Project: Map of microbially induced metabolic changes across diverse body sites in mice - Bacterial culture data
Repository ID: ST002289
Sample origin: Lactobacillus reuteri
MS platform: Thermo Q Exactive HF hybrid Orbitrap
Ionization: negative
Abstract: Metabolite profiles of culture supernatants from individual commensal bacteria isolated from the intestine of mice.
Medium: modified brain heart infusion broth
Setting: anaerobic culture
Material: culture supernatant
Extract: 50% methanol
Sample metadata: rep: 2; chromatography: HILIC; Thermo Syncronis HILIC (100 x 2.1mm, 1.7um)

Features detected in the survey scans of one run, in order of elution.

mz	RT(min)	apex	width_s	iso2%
201.801	4.87	6.2e4	17	-
218.816	4.87	5.2e4	8	-
184.072	4.87	3.4e4	5	-
174.001	4.87	3.3e4	7	-
244.849	4.87	3.2e4	8	-
246.846	4.87	3.0e4	10	-
207.918	4.87	3.0e4	7	-
397.171	4.87	1.9e4	6	-
222.810	4.87	1.6e4	10	-
162.041	4.87	1.3e4	4	-
187.860	4.87	1.2e4	5	-
163.928	4.87	1.2e4	7	-
220.813	4.89	5.3e4	7	-
193.815	4.89	3.3e4	17	-
300.043	4.89	1.3e4	5	-
278.062	4.89	1.2e4	5	-
89.040	4.90	3.4e4	12	-
185.949	4.90	2.6e4	3	-
283.053	4.90	2.2e4	7	-
332.112	4.90	1.7e4	4	-
172.043	4.91	1.4e4	4	-
160.007	4.92	2.0e4	5	-
300.082	4.93	1.3e4	7	-
362.119	4.94	3.2e4	5	-
197.056	4.94	2.3e4	7	-
115.040	4.94	2.0e4	9	-
127.051	4.94	1.7e4	7	-
384.101	4.94	1.3e4	5	-
313.043	4.94	1.2e4	7	-
297.069	4.95	1.1e5	7	-
305.069	4.95	1.0e5	4	-
231.022	4.95	7.2e4	7	-
243.066	4.95	5.4e4	5	-
404.181	4.95	5.3e4	3	-
326.108	4.95	4.4e4	6	-
194.043	4.95	4.1e4	6	-
600.247	4.95	3.9e4	15	-
209.041	4.95	3.2e4	5	-
125.046	4.95	2.6e4	6	-
70.030	4.95	2.3e4	6	-
413.181	4.95	2.3e4	5	-
287.980	4.95	2.1e4	5	-
174.037	4.95	2.1e4	7	-
215.036	4.95	1.6e4	8	-
301.988	4.95	1.5e4	6	-
285.144	4.95	1.5e4	12	-
329.006	4.95	1.5e4	6	-
432.154	4.95	1.3e4	8	-
235.941	4.95	1.3e4	10	-
293.098	4.96	9.9e4	5	-
301.083	4.96	5.5e4	5	-
89.009	4.96	2.6e4	3	-
231.061	4.96	2.3e4	6	-
317.134	4.96	1.7e4	5	-
374.155	4.96	1.4e4	6	-
473.161	4.96	1.3e4	5	-
271.129	4.98	1.1e5	5	-
258.058	4.98	7.4e4	7	-
84.045	4.98	6.7e4	7	-
406.142	4.98	6.0e4	3	-
204.003	4.98	5.1e4	9	-
308.883	4.98	5.0e4	7	-
306.886	4.98	4.8e4	7	-
286.973	4.98	3.6e4	7	-
357.090	4.98	3.5e4	5	-
508.275	4.98	3.1e4	5	-
144.066	4.98	2.9e4	9	-
345.129	4.98	2.8e4	6	-
170.045	4.98	2.7e4	5	-
374.129	4.98	2.1e4	12	-
256.043	4.98	2.1e4	5	-
240.967	4.98	1.7e4	7	-
300.087	4.98	1.5e4	5	-
331.053	4.98	1.5e4	5	-
249.965	4.98	1.4e4	9	-
340.150	4.98	1.4e4	5	-
331.113	4.98	1.4e4	5	-
273.957	4.98	1.2e4	7	-
282.019	4.98	1.2e4	9	-
212.972	4.98	1.1e4	6	-
313.957	4.98	1.1e4	9	-
431.151	4.99	8.0e4	8	-
459.208	4.99	5.2e4	4	-
168.027	4.99	4.9e4	9	-
253.043	4.99	3.7e4	8	-
181.050	4.99	2.3e4	40	-
210.037	4.99	1.9e4	6	-
230.006	4.99	1.8e4	7	-
228.967	4.99	1.7e4	6	-
310.880	4.99	1.6e4	8	-
289.996	4.99	1.4e4	7	-
206.001	4.99	1.3e4	10	-
601.251	4.99	1.2e4	12	-
356.127	4.99	1.2e4	7	-
298.072	4.99	1.1e4	6	-
241.082	5.00	9.4e4	5	-
348.132	5.00	5.0e4	4	30
375.150	5.00	4.5e4	4	-
745.354	5.00	4.5e4	9	11
456.179	5.00	3.8e4	5	-
275.087	5.00	2.5e4	8	-
397.171	5.00	2.2e4	5	-
440.067	5.00	1.6e4	4	-
461.181	5.00	1.5e4	3	-
92.929	5.00	1.1e4	7	-
373.124	5.01	6.9e4	5	-
319.095	5.01	5.2e4	5	-
146.012	5.01	4.3e4	6	-
181.071	5.01	1.6e4	5	-
132.030	5.02	5.7e4	12	-
89.008	5.02	3.3e4	6	-
157.870	5.02	3.3e4	7	-
226.082	5.02	1.7e4	6	-
168.066	5.02	1.2e4	8	-
223.071	5.03	7.4e4	4	-
180.066	5.03	5.5e4	4	-
246.061	5.03	4.7e4	7	-
175.957	5.03	1.3e4	26	-
437.166	5.04	1.8e4	4	-
336.119	5.06	8.8e4	5	-
89.008	5.06	3.4e4	9	-
326.090	5.06	2.5e4	5	-
411.223	5.06	2.3e4	4	-
375.129	5.06	1.8e4	5	-
361.135	5.06	1.7e4	5	-
380.145	5.06	1.7e4	5	-
242.102	5.06	1.6e4	11	-
445.192	5.06	1.2e4	4	-
353.109	5.06	1.2e4	5	-
255.821	5.07	6.9e4	17	-
257.818	5.07	5.9e4	19	-
334.116	5.07	2.7e4	6	-
230.066	5.07	2.1e4	8	-
230.012	5.07	1.9e4	7	-
419.155	5.07	1.3e4	5	-
346.139	5.08	6.1e4	4	-
159.869	5.08	3.3e4	6	-
249.807	5.08	3.0e4	10	-
89.040	5.08	3.0e4	6	-
381.084	5.08	2.3e4	6	-
259.815	5.08	2.1e4	17	-
582.312	5.08	2.0e4	4	-
209.066	5.08	1.7e4	28	-
383.155	5.08	1.2e4	5	-
322.935	5.08	1.2e4	18	-
213.888	5.08	1.2e4	29	-
188.948	5.09	9.9e4	43	-
187.024	5.09	6.5e4	5	-
185.949	5.09	2.7e4	12	-
169.834	5.09	1.2e4	21	-
278.827	5.09	1.2e4	9	-
375.139	5.09	1.2e4	4	-
201.039	5.09	1.1e4	6	-
184.072	5.10	1.1e5	5	-
228.098	5.10	9.5e4	5	-
397.207	5.10	2.8e4	6	-
455.213	5.10	2.7e4	5	-
136.909	5.10	1.4e4	31	-
126.067	5.10	1.1e4	4	-
174.040	5.12	3.7e4	4	-
167.836	5.12	3.5e4	19	-
218.066	5.14	5.5e4	6	-
159.029	5.14	3.3e4	7	-
324.155	5.14	1.7e4	6	-
112.040	5.14	1.3e4	7	-
343.089	5.15	7.2e4	4	-
142.050	5.15	5.3e4	19	-
360.119	5.15	4.2e4	4	-
169.833	5.15	3.4e4	20	-
311.079	5.15	3.0e4	4	30
338.098	5.15	2.7e4	4	-
435.943	5.15	1.8e4	4	-
108.935	5.15	1.6e4	47	-
422.155	5.15	1.6e4	4	-
551.212	5.15	1.4e4	3	-
171.831	5.15	1.3e4	18	-
377.027	5.15	1.2e4	4	-
437.940	5.15	1.2e4	3	-
445.153	5.17	3.9e4	4	-
390.165	5.17	3.5e4	4	-
562.247	5.17	3.5e4	5	-
260.022	5.17	3.2e4	4	-
200.056	5.17	2.9e4	9	-
176.056	5.17	1.8e4	14	-
441.233	5.17	1.7e4	4	-
290.102	5.17	1.7e4	10	-
530.236	5.17	1.6e4	6	-
495.257	5.17	1.4e4	5	-
186.040	5.17	1.1e4	7	-
535.184	5.18	2.4e4	4	-
217.034	5.18	1.3e4	4	-
519.157	5.20	1.0e5	3	8
344.090	5.20	9.3e4	4	-
322.070	5.20	8.2e4	4	-
295.051	5.20	6.5e4	4	30
257.113	5.20	5.3e4	4	-
419.915	5.20	3.9e4	4	-
421.912	5.20	3.3e4	4	-
89.009	5.20	3.2e4	12	-
386.986	5.20	2.7e4	4	-
260.072	5.20	2.5e4	4	-
260.074	5.20	2.5e4	4	-
404.181	5.20	2.3e4	3	-
406.127	5.20	2.3e4	4	-
317.033	5.20	2.2e4	4	-
366.072	5.20	2.0e4	4	-
405.004	5.20	1.9e4	5	-
388.117	5.20	1.9e4	4	-
318.057	5.20	1.6e4	4	-
215.085	5.20	1.4e4	4	-
423.910	5.20	1.3e4	3	-
541.139	5.20	1.3e4	4	-
353.997	5.20	1.2e4	4	-
159.869	5.22	4.5e4	7	-
360.999	5.22	2.7e4	5	-
358.999	5.22	2.7e4	4	-
284.124	5.22	2.5e4	12	-
371.088	5.22	2.4e4	5	-
544.180	5.22	2.2e4	5	-
102.933	5.22	2.0e4	25	-
343.036	5.22	1.9e4	4	-
483.244	5.22	1.8e4	10	-
157.061	5.23	5.9e4	5	-
172.985	5.23	1.4e4	36	-
185.949	5.24	2.1e4	4	-
455.213	5.24	1.8e4	5	-
182.056	5.24	1.6e4	5	-
136.894	5.24	1.6e4	13	-
190.949	5.25	5.5e4	33	-
235.925	5.25	4.0e4	48	-
144.943	5.25	1.8e4	39	-
455.249	5.25	1.7e4	5	-
575.200	5.25	1.1e4	5	-
342.165	5.27	9.0e4	4	-
84.990	5.27	5.4e4	33	-
89.040	5.27	2.8e4	10	-
284.098	5.27	2.7e4	76	-
129.016	5.27	1.9e4	28	-
185.027	5.27	1.3e4	12	-
256.935	5.27	1.2e4	14	-
92.929	5.28	3.1e4	20	-
334.116	5.28	1.2e4	5	-
231.097	5.29	9.5e4	7	-
148.918	5.29	7.2e4	30	-
310.064	5.29	3.0e4	10	-
278.069	5.29	1.2e4	5	-
227.049	5.29	1.1e4	5	-
129.019	5.30	1.1e5	5	-
136.862	5.30	6.3e4	25	-
85.029	5.30	4.6e4	5	-
374.129	5.30	3.4e4	31	-
111.008	5.30	2.7e4	5	-
383.192	5.30	1.9e4	5	-
192.944	5.30	1.7e4	37	-
430.028	5.30	1.5e4	35	-
187.860	5.30	1.2e4	11	-
160.841	5.32	6.9e4	12	-
194.923	5.32	6.7e4	29	-
102.948	5.32	6.6e4	41	-
201.037	5.32	3.9e4	27	-
266.087	5.32	3.1e4	7	-
164.835	5.32	2.0e4	12	-
283.077	5.32	1.4e4	5	-
178.920	5.32	1.3e4	24	-
104.929	5.32	1.2e4	27	-
220.082	5.32	1.1e4	6	-
249.807	5.33	9.5e4	11	-
162.838	5.33	7.2e4	10	-
226.035	5.33	3.2e4	6	-
390.165	5.33	3.0e4	4	-
183.847	5.33	2.7e4	10	-
180.899	5.33	2.3e4	30	-
263.102	5.33	1.9e4	7	-
256.058	5.33	1.8e4	6	-
356.145	5.33	1.8e4	5	-
299.918	5.33	1.4e4	34	-
258.936	5.33	1.2e4	13	-
224.998	5.33	1.2e4	20	-
346.139	5.34	1.0e5	5	-
90.933	5.34	8.3e4	28	-
441.234	5.34	7.8e4	6	-
331.107	5.34	7.6e4	43	-
404.181	5.34	4.8e4	4	-
254.066	5.34	3.7e4	6	-
89.008	5.34	2.8e4	14	-
146.982	5.34	2.8e4	24	-
258.915	5.34	2.7e4	24	-
185.844	5.34	1.7e4	11	-
218.066	5.35	7.9e4	5	-
356.254	5.35	4.8e4	4	-
331.103	5.35	4.3e4	39	-
305.098	5.35	2.1e4	6	-
164.057	5.35	2.1e4	5	-
136.894	5.35	1.8e4	15	-
625.300	5.37	4.3e4	5	-
438.165	5.38	4.8e4	4	-
469.228	5.38	3.1e4	4	-
260.915	5.38	2.3e4	20	-
264.071	5.38	2.0e4	10	-
277.154	5.38	1.3e4	4	-
217.082	5.39	1.9e4	7	-
135.026	5.39	1.7e4	25	-
273.108	5.40	9.5e4	5	-
196.072	5.42	5.6e4	5	-
415.164	5.42	2.2e4	4	-
250.059	5.42	1.6e4	6	-
172.988	5.42	1.6e4	7	-
372.155	5.42	1.4e4	4	-
282.069	5.42	1.4e4	6	-
111.008	5.42	1.1e4	6	-
258.054	5.43	1.3e4	7	-
134.865	5.44	1.0e5	6	-
514.192	5.44	1.0e5	3	-
311.085	5.44	6.2e4	6	-
382.100	5.44	5.5e4	4	-
221.053	5.44	3.9e4	6	-
226.799	5.44	3.9e4	5	-
595.271	5.44	3.5e4	4	-
291.097	5.44	3.3e4	5	-
197.807	5.44	3.3e4	7	-
228.798	5.44	2.9e4	6	-
463.179	5.44	2.5e4	5	-
414.161	5.44	2.5e4	5	-
350.090	5.44	2.5e4	3	-
328.113	5.44	2.2e4	6	-
293.994	5.44	2.0e4	6	-
498.218	5.44	1.9e4	3	-
136.861	5.44	1.9e4	5	-
361.909	5.44	1.8e4	4	-
359.912	5.44	1.6e4	4	-
334.116	5.44	1.6e4	5	-
536.174	5.44	1.6e4	3	-
455.070	5.44	1.4e4	3	-
379.134	5.44	1.3e4	6	-
400.147	5.44	1.2e4	3	-
260.087	5.44	1.2e4	6	-
304.114	5.44	1.2e4	6	-
437.106	5.44	1.2e4	3	-
262.067	5.45	1.1e5	5	-
421.132	5.45	8.5e4	4	-
226.801	5.45	7.8e4	6	-
300.996	5.45	6.8e4	6	31
200.069	5.45	6.5e4	5	-
484.177	5.45	6.4e4	6	10
257.030	5.45	5.5e4	6	32
298.996	5.45	5.5e4	5	-
345.092	5.45	5.1e4	8	-
283.032	5.45	4.5e4	6	-
345.001	5.45	4.4e4	6	-
171.040	5.45	4.2e4	10	-
326.983	5.45	3.7e4	6	-
401.130	5.45	3.1e4	3	-
306.069	5.45	2.9e4	6	-
335.046	5.45	2.8e4	6	-
118.050	5.45	2.7e4	6	-
161.056	5.45	2.6e4	6	-
102.933	5.45	2.6e4	38	-
269.038	5.45	2.3e4	6	-
346.124	5.45	2.1e4	5	-
289.103	5.45	2.0e4	6	-
560.234	5.45	1.5e4	4	-
273.001	5.45	1.4e4	6	-
339.999	5.45	1.2e4	4	-
599.219	5.45	1.1e4	3	-
78.919	5.46	1.0e5	2	-
629.265	5.46	1.6e4	4	-
330.111	5.47	7.7e4	4	16
188.932	5.47	2.3e4	43	-
344.145	5.47	2.0e4	5	-
274.056	5.49	9.8e4	6	-
180.812	5.49	5.1e4	6	-
180.813	5.49	5.1e4	5	-
225.087	5.49	3.2e4	27	-
140.985	5.49	2.2e4	37	-
182.810	5.49	1.9e4	6	-
171.029	5.49	1.8e4	6	-
443.140	5.49	1.7e4	4	-
356.127	5.50	1.1e5	5	5
203.819	5.50	1.1e5	7	-
268.752	5.50	1.1e5	5	-
305.080	5.50	7.0e4	4	-
220.766	5.50	7.0e4	4	-
162.838	5.50	5.7e4	4	-
160.841	5.50	5.6e4	4	-
265.043	5.50	5.2e4	5	-
328.150	5.50	4.7e4	5	-
272.748	5.50	4.3e4	6	-
226.760	5.50	2.4e4	4	-
204.790	5.50	2.3e4	4	-
183.847	5.50	1.9e4	5	-
290.102	5.50	1.9e4	5	-
98.972	5.50	1.8e4	26	-
89.009	5.50	1.7e4	15	-
206.789	5.50	1.7e4	3	-
148.904	5.50	1.1e4	4	-
164.835	5.51	1.7e4	5	-
309.069	5.52	5.6e4	5	-
86.993	5.52	4.1e4	3	-
277.154	5.52	3.9e4	3	-
369.176	5.52	2.2e4	7	-
